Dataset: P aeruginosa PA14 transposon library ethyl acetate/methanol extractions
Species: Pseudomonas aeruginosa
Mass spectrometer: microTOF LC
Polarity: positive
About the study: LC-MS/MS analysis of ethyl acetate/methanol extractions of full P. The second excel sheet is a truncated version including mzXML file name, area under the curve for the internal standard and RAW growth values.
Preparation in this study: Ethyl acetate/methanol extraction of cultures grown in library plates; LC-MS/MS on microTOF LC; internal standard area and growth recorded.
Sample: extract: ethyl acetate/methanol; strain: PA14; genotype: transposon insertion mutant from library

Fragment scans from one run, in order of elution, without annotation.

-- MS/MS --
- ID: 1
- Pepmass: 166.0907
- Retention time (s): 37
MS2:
- 77.0392 -> 9
- 79.0574 -> 7
- 91.0546 -> 20
- 92.0589 -> 3
- 93.0713 -> 3
- 95.0498 -> 7
- 102.0452 -> 4
- 103.0560 -> 100
- 104.0584 -> 9
- 105.0446 -> 13
- 118.0656 -> 4
- 120.0834 -> 81
- 121.0864 -> 10

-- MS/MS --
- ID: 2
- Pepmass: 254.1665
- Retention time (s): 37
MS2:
- 98.0629 -> 7
- 110.0712 -> 3
- 120.0783 -> 3
- 122.0990 -> 4
- 125.0707 -> 7
- 126.0739 -> 2
- 164.0847 -> 4
- 167.1207 -> 23
- 180.1089 -> 3
- 191.1272 -> 2
- 194.1304 -> 12
- 195.1135 -> 100
- 196.1156 -> 5
- 212.1350 -> 2
- 252.1461 -> 4
- 254.1630 -> 12

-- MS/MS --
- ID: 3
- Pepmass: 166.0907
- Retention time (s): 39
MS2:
- 77.0398 -> 26
- 78.0429 -> 3
- 79.0530 -> 14
- 91.0544 -> 23
- 93.0627 -> 4
- 95.0517 -> 9
- 102.0463 -> 10
- 103.0554 -> 100
- 104.0577 -> 16
- 105.0458 -> 22
- 106.0629 -> 3
- 118.0653 -> 4
- 119.0742 -> 6
- 120.0818 -> 81
- 121.0853 -> 13

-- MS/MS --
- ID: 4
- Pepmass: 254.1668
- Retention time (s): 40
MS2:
- 98.0643 -> 15
- 109.0771 -> 5
- 125.0741 -> 25
- 165.1150 -> 5
- 167.1214 -> 28
- 168.1013 -> 4
- 178.1299 -> 5
- 186.1028 -> 5
- 193.1060 -> 5
- 194.1409 -> 4
- 194.9207 -> 7
- 195.1156 -> 100
- 196.1225 -> 32
- 197.1212 -> 5

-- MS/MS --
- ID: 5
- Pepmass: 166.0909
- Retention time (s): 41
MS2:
- 77.0381 -> 14
- 79.0550 -> 2
- 91.0555 -> 11
- 93.0681 -> 19
- 95.0491 -> 8
- 96.0502 -> 2
- 102.0493 -> 5
- 103.0550 -> 98
- 104.0580 -> 16
- 105.0473 -> 26
- 118.0698 -> 5
- 120.0821 -> 100
- 121.0844 -> 10

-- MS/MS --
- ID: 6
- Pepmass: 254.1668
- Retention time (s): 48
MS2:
- 70.0636 -> 3
- 84.0820 -> 2
- 95.0610 -> 3
- 97.0787 -> 3
- 98.0618 -> 17
- 99.0606 -> 6
- 107.0563 -> 6
- 121.0720 -> 5
- 125.0718 -> 20
- 128.0712 -> 2
- 135.0595 -> 3
- 138.0985 -> 3
- 153.0664 -> 4
- 154.0667 -> 6
- 166.1320 -> 6
- 167.1163 -> 22
- 168.1213 -> 10
- 169.1440 -> 3
- 171.0143 -> 3
- 178.0873 -> 4
- 193.0970 -> 3
- 194.1258 -> 5
- 195.1145 -> 100
- 196.1156 -> 16
- 212.1442 -> 4
- 237.1394 -> 5
- 241.1161 -> 3
- 254.1648 -> 8

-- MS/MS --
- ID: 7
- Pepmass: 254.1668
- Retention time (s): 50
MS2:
- 70.0635 -> 3
- 82.0661 -> 3
- 98.0620 -> 10
- 108.0807 -> 2
- 110.0777 -> 3
- 122.1028 -> 4
- 125.0716 -> 18
- 167.0449 -> 3
- 167.1175 -> 23
- 169.1521 -> 3
- 185.1125 -> 4
- 193.0968 -> 4
- 194.1286 -> 3
- 195.1146 -> 100
- 196.1172 -> 22
- 197.1297 -> 3
- 205.1290 -> 3
- 207.1238 -> 3

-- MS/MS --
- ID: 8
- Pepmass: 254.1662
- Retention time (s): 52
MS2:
- 70.0684 -> 6
- 98.0593 -> 12
- 99.0668 -> 6
- 122.1072 -> 5
- 123.0859 -> 4
- 125.0771 -> 10
- 154.0724 -> 6
- 156.0774 -> 4
- 166.1358 -> 6
- 167.1189 -> 63
- 168.1258 -> 4
- 187.0776 -> 4
- 194.1326 -> 16
- 195.1114 -> 100
- 196.1188 -> 9
- 220.1108 -> 3
- 237.1438 -> 5
- 238.1952 -> 4

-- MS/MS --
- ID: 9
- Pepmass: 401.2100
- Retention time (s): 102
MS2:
- 70.0668 -> 15
- 72.0838 -> 6
- 94.0631 -> 8
- 98.0608 -> 6
- 102.0579 -> 7
- 112.0592 -> 4
- 113.0735 -> 4
- 127.0896 -> 7
- 130.0550 -> 6
- 134.0982 -> 6
- 146.0594 -> 6
- 148.0612 -> 5
- 155.0791 -> 12
- 156.0774 -> 4
- 166.0497 -> 4
- 169.1385 -> 8
- 170.0486 -> 6
- 173.0958 -> 4
- 174.0783 -> 6
- 186.1199 -> 6
- 187.0727 -> 6
- 188.0668 -> 5
- 197.1264 -> 6
- 205.0820 -> 28
- 206.0887 -> 7
- 228.1230 -> 6
- 230.1007 -> 6
- 253.1385 -> 5
- 272.1519 -> 4
- 284.1309 -> 5
- 302.1375 -> 100
- 303.1376 -> 23
- 385.9883 -> 5

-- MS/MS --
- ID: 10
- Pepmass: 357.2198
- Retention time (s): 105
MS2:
- 70.0671 -> 25
- 86.0981 -> 20
- 87.1008 -> 7
- 102.0516 -> 6
- 116.0721 -> 7
- 130.0531 -> 32
- 131.0456 -> 6
- 145.0753 -> 5
- 147.0783 -> 76
- 148.0769 -> 7
- 177.0003 -> 5
- 177.1106 -> 8
- 183.1533 -> 7
- 185.1645 -> 9
- 186.0854 -> 7
- 189.0883 -> 6
- 195.0238 -> 6
- 197.1480 -> 6
- 198.0978 -> 6
- 205.0655 -> 6
- 211.1469 -> 6
- 227.0989 -> 18
- 228.1040 -> 7
- 240.1363 -> 6
- 244.1298 -> 100
- 245.1356 -> 11
- 247.1310 -> 11
- 258.1434 -> 7
- 264.0954 -> 7
- 284.0883 -> 8
- 309.0538 -> 5
- 320.1321 -> 5
- 339.2134 -> 4
- 340.2105 -> 5

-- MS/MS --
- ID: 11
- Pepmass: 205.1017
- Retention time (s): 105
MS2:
- 90.0519 -> 6
- 91.0526 -> 13
- 92.0589 -> 5
- 110.0712 -> 14
- 115.0545 -> 12
- 117.0583 -> 16
- 118.0663 -> 68
- 119.0672 -> 13
- 130.0650 -> 11
- 132.0805 -> 7
- 134.0836 -> 6
- 140.0528 -> 5
- 142.0674 -> 16
- 143.0716 -> 43
- 144.0802 -> 54
- 145.0829 -> 4
- 146.0599 -> 100
- 147.0634 -> 22
- 155.0759 -> 6
- 156.0776 -> 5
- 157.0665 -> 6
- 159.0900 -> 9
- 160.0682 -> 9
- 170.0569 -> 7
- 171.0727 -> 4
- 186.1015 -> 4
- 188.0747 -> 6

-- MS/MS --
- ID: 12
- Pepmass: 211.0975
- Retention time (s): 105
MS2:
- 107.0497 -> 16
- 110.0712 -> 17
- 140.9972 -> 9
- 144.1019 -> 8
- 154.0854 -> 5
- 155.0822 -> 8
- 168.0679 -> 100
- 169.0733 -> 18
- 173.1044 -> 7
- 182.0816 -> 7
- 183.0955 -> 40
- 192.0750 -> 4
- 194.0815 -> 6
- 196.0647 -> 48
- 197.0708 -> 15

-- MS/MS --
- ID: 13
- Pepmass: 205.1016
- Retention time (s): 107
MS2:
- 91.0569 -> 11
- 92.0589 -> 4
- 95.0486 -> 4
- 103.0521 -> 5
- 106.0432 -> 5
- 114.1266 -> 4
- 115.0558 -> 50
- 116.0580 -> 5
- 117.0607 -> 37
- 118.0669 -> 76
- 119.0669 -> 7
- 128.0568 -> 6
- 130.0676 -> 16
- 131.0675 -> 9
- 132.0818 -> 24
- 133.0851 -> 4
- 140.0528 -> 5
- 141.0578 -> 4
- 142.0668 -> 23
- 143.0077 -> 4
- 143.0757 -> 52
- 144.0801 -> 69
- 145.0797 -> 13
- 146.0618 -> 100
- 147.0674 -> 8
- 154.0854 -> 4
- 159.0952 -> 13
- 160.0833 -> 5
- 161.0778 -> 5
- 170.0603 -> 9
- 171.0615 -> 6
- 187.0605 -> 5
- 188.0737 -> 17
- 189.0708 -> 6

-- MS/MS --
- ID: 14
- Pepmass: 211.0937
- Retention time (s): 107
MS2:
- 83.0624 -> 7
- 93.0461 -> 15
- 109.9910 -> 10
- 110.0712 -> 30
- 111.0698 -> 10
- 121.1072 -> 8
- 136.0986 -> 6
- 141.0578 -> 7
- 142.0588 -> 9
- 149.1181 -> 6
- 156.0826 -> 11
- 166.0664 -> 5
- 168.0688 -> 100
- 169.0733 -> 20
- 182.0903 -> 5
- 183.0907 -> 59
- 184.0959 -> 13
- 192.0623 -> 5
- 194.1171 -> 8
- 196.0646 -> 39
- 197.0706 -> 14
- 198.0709 -> 8

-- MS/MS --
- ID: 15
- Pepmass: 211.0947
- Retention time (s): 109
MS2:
- 93.0436 -> 5
- 97.0411 -> 4
- 110.0712 -> 4
- 114.0926 -> 7
- 118.0684 -> 4
- 120.0783 -> 4
- 131.0675 -> 3
- 138.1285 -> 3
- 140.0453 -> 4
- 150.0691 -> 4
- 155.0601 -> 2
- 166.0664 -> 4
- 168.0692 -> 100
- 169.0731 -> 9
- 182.0869 -> 2
- 183.0891 -> 28
- 184.0943 -> 19
- 185.0262 -> 3
- 192.1153 -> 6
- 196.0643 -> 23
- 197.0691 -> 8
- 200.0583 -> 3

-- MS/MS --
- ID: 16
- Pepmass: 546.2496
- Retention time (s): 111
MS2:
- 70.0637 -> 12
- 110.0645 -> 4
- 118.0892 -> 5
- 141.1003 -> 5
- 142.0816 -> 5
- 148.0640 -> 5
- 153.0993 -> 5
- 155.0869 -> 5
- 157.0981 -> 51
- 158.1067 -> 4
- 167.0864 -> 7
- 185.0966 -> 36
- 186.0942 -> 7
- 187.1101 -> 24
- 187.1739 -> 6
- 201.0873 -> 5
- 203.1085 -> 5
- 213.0805 -> 7
- 215.1387 -> 19
- 216.1362 -> 5
- 217.0764 -> 19
- 230.1179 -> 10
- 235.0954 -> 65
- 237.1149 -> 4
- 251.1351 -> 9
- 287.1367 -> 7
- 292.0937 -> 7
- 296.1161 -> 6
- 314.1427 -> 8
- 331.1571 -> 9
- 332.1443 -> 100
- 333.1489 -> 17
- 351.4124 -> 6
- 393.1848 -> 4
- 425.1919 -> 5
- 493.1753 -> 4

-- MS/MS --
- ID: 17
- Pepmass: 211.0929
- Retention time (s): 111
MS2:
- 70.0637 -> 4
- 77.0417 -> 2
- 81.0476 -> 3
- 86.0985 -> 3
- 91.0588 -> 3
- 95.0611 -> 3
- 98.0483 -> 4
- 111.0765 -> 5
- 119.0400 -> 2
- 120.0504 -> 3
- 133.0377 -> 2
- 141.0578 -> 3
- 162.1100 -> 3
- 166.0500 -> 3
- 167.0587 -> 7
- 168.0688 -> 100
- 169.0714 -> 20
- 179.0547 -> 4
- 181.0768 -> 5
- 182.0838 -> 7
- 183.0917 -> 28
- 184.0922 -> 7
- 192.0748 -> 5
- 193.0706 -> 5
- 194.0816 -> 2
- 196.0634 -> 47
- 197.0644 -> 5

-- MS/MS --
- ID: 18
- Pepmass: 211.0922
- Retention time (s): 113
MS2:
- 104.0572 -> 2
- 110.0675 -> 5
- 142.0586 -> 2
- 154.0764 -> 3
- 166.0638 -> 4
- 168.0690 -> 100
- 169.0721 -> 10
- 179.0582 -> 3
- 181.0770 -> 7
- 182.0862 -> 7
- 183.0923 -> 38
- 184.0932 -> 5
- 192.0709 -> 3
- 196.0644 -> 55
- 197.0647 -> 5

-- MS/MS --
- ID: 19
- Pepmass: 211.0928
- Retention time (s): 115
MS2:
- 110.0712 -> 2
- 142.0541 -> 2
- 168.0697 -> 100
- 169.0719 -> 16
- 181.0732 -> 3
- 182.0840 -> 6
- 183.0931 -> 29
- 184.0945 -> 10
- 193.0738 -> 2
- 196.0634 -> 39
- 197.0676 -> 9

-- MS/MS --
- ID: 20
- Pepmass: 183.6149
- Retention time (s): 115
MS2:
- 70.0637 -> 7
- 82.0548 -> 8
- 83.0624 -> 10
- 86.0926 -> 7
- 93.0463 -> 20
- 94.0632 -> 7
- 110.0719 -> 100
- 111.0698 -> 6
- 115.1092 -> 5
- 154.0775 -> 6
- 162.1230 -> 7

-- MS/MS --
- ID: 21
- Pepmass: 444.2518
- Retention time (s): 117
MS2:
- 70.0666 -> 11
- 86.0979 -> 21
- 87.1011 -> 7
- 96.0457 -> 5
- 102.0583 -> 6
- 116.0757 -> 7
- 127.0853 -> 6
- 128.1004 -> 9
- 129.0672 -> 6
- 130.0497 -> 14
- 131.0532 -> 6
- 141.1036 -> 5
- 147.0778 -> 96
- 157.0631 -> 5
- 169.1323 -> 18
- 170.1356 -> 7
- 173.1331 -> 25
- 177.2044 -> 5
- 182.0993 -> 5
- 185.1632 -> 12
- 197.1270 -> 22
- 201.1190 -> 10
- 202.1285 -> 6
- 209.0832 -> 5
- 212.0984 -> 5
- 213.0894 -> 37
- 214.1548 -> 6
- 227.1012 -> 24
- 228.1063 -> 5
- 230.1144 -> 92
- 231.1157 -> 16
- 232.1170 -> 7
- 244.1313 -> 100
- 245.1288 -> 32
- 359.1741 -> 5
- 411.1431 -> 5

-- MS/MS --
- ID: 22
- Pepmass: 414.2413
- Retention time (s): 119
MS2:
- 70.0654 -> 11
- 72.0786 -> 4
- 84.0471 -> 4
- 86.0984 -> 7
- 115.0864 -> 3
- 116.0698 -> 2
- 127.0853 -> 3
- 130.0512 -> 13
- 131.0580 -> 2
- 143.1225 -> 13
- 147.0779 -> 51
- 169.0986 -> 2
- 171.1486 -> 3
- 172.1586 -> 3
- 197.1217 -> 3
- 199.1067 -> 2
- 213.1250 -> 27
- 214.1275 -> 3
- 215.1358 -> 2
- 219.1079 -> 3
- 226.1197 -> 2
- 227.1041 -> 25
- 228.1077 -> 4
- 244.1307 -> 100
- 245.1367 -> 11
- 246.1387 -> 4
- 318.1631 -> 2

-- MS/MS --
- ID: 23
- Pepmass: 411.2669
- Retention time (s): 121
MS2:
- 70.0653 -> 9
- 116.0731 -> 11
- 117.0735 -> 2
- 147.0764 -> 4
- 171.1492 -> 17
- 172.1502 -> 2
- 199.1406 -> 7
- 213.1254 -> 100
- 214.1277 -> 14
- 215.1291 -> 3
- 244.1268 -> 6

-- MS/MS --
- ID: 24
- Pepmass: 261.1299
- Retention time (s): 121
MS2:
- 91.0567 -> 7
- 92.0591 -> 8
- 98.0611 -> 11
- 99.0672 -> 7
- 107.0503 -> 100
- 108.0547 -> 7
- 109.0641 -> 7
- 110.0715 -> 7
- 112.0327 -> 6
- 113.0724 -> 20
- 114.0588 -> 5
- 119.0541 -> 9
- 120.0856 -> 6
- 122.0633 -> 5
- 125.0773 -> 6
- 130.0700 -> 5
- 136.0760 -> 26
- 137.0794 -> 11
- 144.0793 -> 12
- 147.0475 -> 7
- 153.0665 -> 5
- 154.0741 -> 25
- 155.0822 -> 23
- 157.1069 -> 8
- 159.0944 -> 6
- 170.0992 -> 7
- 171.0981 -> 5
- 176.0777 -> 7
- 188.1172 -> 14
- 189.1063 -> 7
- 196.0671 -> 6
- 201.1194 -> 5
- 208.1074 -> 5
- 244.0951 -> 7
- 251.1356 -> 5
- 261.1317 -> 7

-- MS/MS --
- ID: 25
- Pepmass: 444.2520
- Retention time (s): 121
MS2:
- 70.0660 -> 11
- 84.0413 -> 5
- 86.0950 -> 10
- 116.0720 -> 5
- 129.1123 -> 5
- 130.0529 -> 11
- 147.0797 -> 24
- 171.1482 -> 4
- 173.1312 -> 22
- 183.0035 -> 4
- 186.1641 -> 5
- 193.1331 -> 4
- 198.1190 -> 5
- 201.1239 -> 14
- 213.1173 -> 5
- 214.0955 -> 4
- 215.1389 -> 5
- 226.1642 -> 5
- 227.1014 -> 11
- 230.1151 -> 15
- 231.1030 -> 16
- 232.1025 -> 7
- 239.1119 -> 5
- 244.1303 -> 100
- 244.2345 -> 5
- 245.1264 -> 22
- 246.1162 -> 6
- 265.1536 -> 4
- 271.1444 -> 4
- 285.1750 -> 6
- 305.6688 -> 5
- 321.1716 -> 5
- 327.2194 -> 4
- 329.1708 -> 4
- 330.1816 -> 5
- 357.2078 -> 5

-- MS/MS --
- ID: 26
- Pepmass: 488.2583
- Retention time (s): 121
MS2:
- 70.0318 -> 6
- 70.0692 -> 13
- 86.0928 -> 6
- 101.0243 -> 6
- 101.0692 -> 5
- 102.0519 -> 5
- 120.0816 -> 11
- 125.0743 -> 5
- 129.0714 -> 10
- 130.0471 -> 5
- 147.0729 -> 6
- 153.0726 -> 9
- 171.0853 -> 8
- 181.0904 -> 10
- 182.0491 -> 20
- 183.1489 -> 14
- 199.1852 -> 6
- 209.1016 -> 5
- 211.1619 -> 7
- 212.1055 -> 8
- 217.1333 -> 36
- 229.1568 -> 100
- 244.1302 -> 34
- 245.1287 -> 14
- 246.0529 -> 7
- 246.1283 -> 6
- 263.0753 -> 7
- 292.1270 -> 6
- 318.1859 -> 5
- 334.7215 -> 5
- 341.1819 -> 24
- 342.1999 -> 18
- 373.1750 -> 5
- 399.2372 -> 6
- 409.2085 -> 8
- 452.1555 -> 5

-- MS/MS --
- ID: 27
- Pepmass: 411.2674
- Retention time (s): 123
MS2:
- 70.0657 -> 9
- 72.0806 -> 4
- 116.0711 -> 13
- 171.1492 -> 14
- 197.1277 -> 2
- 213.1250 -> 100
- 214.1280 -> 13
- 215.1310 -> 2

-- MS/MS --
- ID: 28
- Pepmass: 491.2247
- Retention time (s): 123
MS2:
- 98.0611 -> 9
- 120.0839 -> 17
- 126.0527 -> 9
- 147.0785 -> 14
- 151.0939 -> 11
- 171.0761 -> 24
- 171.1898 -> 10
- 172.0749 -> 9
- 181.0974 -> 9
- 182.0433 -> 48
- 183.0556 -> 11
- 184.0686 -> 9
- 185.0959 -> 10
- 189.1413 -> 9
- 195.1044 -> 9
- 206.1077 -> 9
- 215.1424 -> 21
- 217.1339 -> 24
- 224.1461 -> 12
- 225.1301 -> 11
- 227.0948 -> 15
- 228.1237 -> 10
- 229.1574 -> 100
- 230.1553 -> 17
- 233.0986 -> 9
- 243.1201 -> 22
- 244.1318 -> 46
- 245.1294 -> 26
- 254.1890 -> 9
- 260.0923 -> 13
- 263.0739 -> 31
- 269.1931 -> 13
- 318.1402 -> 12
- 341.1827 -> 57
- 342.1810 -> 12
- 392.2105 -> 9

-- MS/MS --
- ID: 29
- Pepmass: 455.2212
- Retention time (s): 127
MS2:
- 70.0691 -> 10
- 84.0470 -> 6
- 102.0554 -> 8
- 152.1093 -> 6
- 153.0745 -> 5
- 167.0783 -> 5
- 169.1320 -> 8
- 180.1005 -> 4
- 182.0990 -> 7
- 183.1761 -> 6
- 191.0568 -> 4
- 194.0551 -> 4
- 195.0778 -> 4
- 198.0777 -> 6
- 203.0808 -> 5
- 209.0921 -> 6
- 211.1506 -> 11
- 213.0990 -> 6
- 214.0863 -> 6
- 215.1397 -> 100
- 216.1454 -> 13
- 225.1012 -> 6
- 227.1065 -> 6
- 241.0771 -> 5
- 244.1492 -> 6
- 245.1210 -> 22
- 246.1104 -> 5
- 247.1382 -> 5
- 284.0671 -> 5
- 285.1534 -> 5
- 291.0926 -> 4
- 308.0577 -> 5
- 309.0989 -> 5
- 311.1193 -> 4
- 338.1230 -> 6
- 397.0492 -> 8

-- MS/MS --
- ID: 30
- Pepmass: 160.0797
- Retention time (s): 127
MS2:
- 77.0418 -> 2
- 103.0457 -> 3
- 105.0511 -> 5
- 107.0696 -> 2
- 115.0474 -> 3
- 117.0573 -> 13
- 118.0659 -> 7
- 130.0677 -> 6
- 140.0529 -> 2
- 144.0485 -> 2
- 145.0601 -> 2
- 160.0771 -> 100
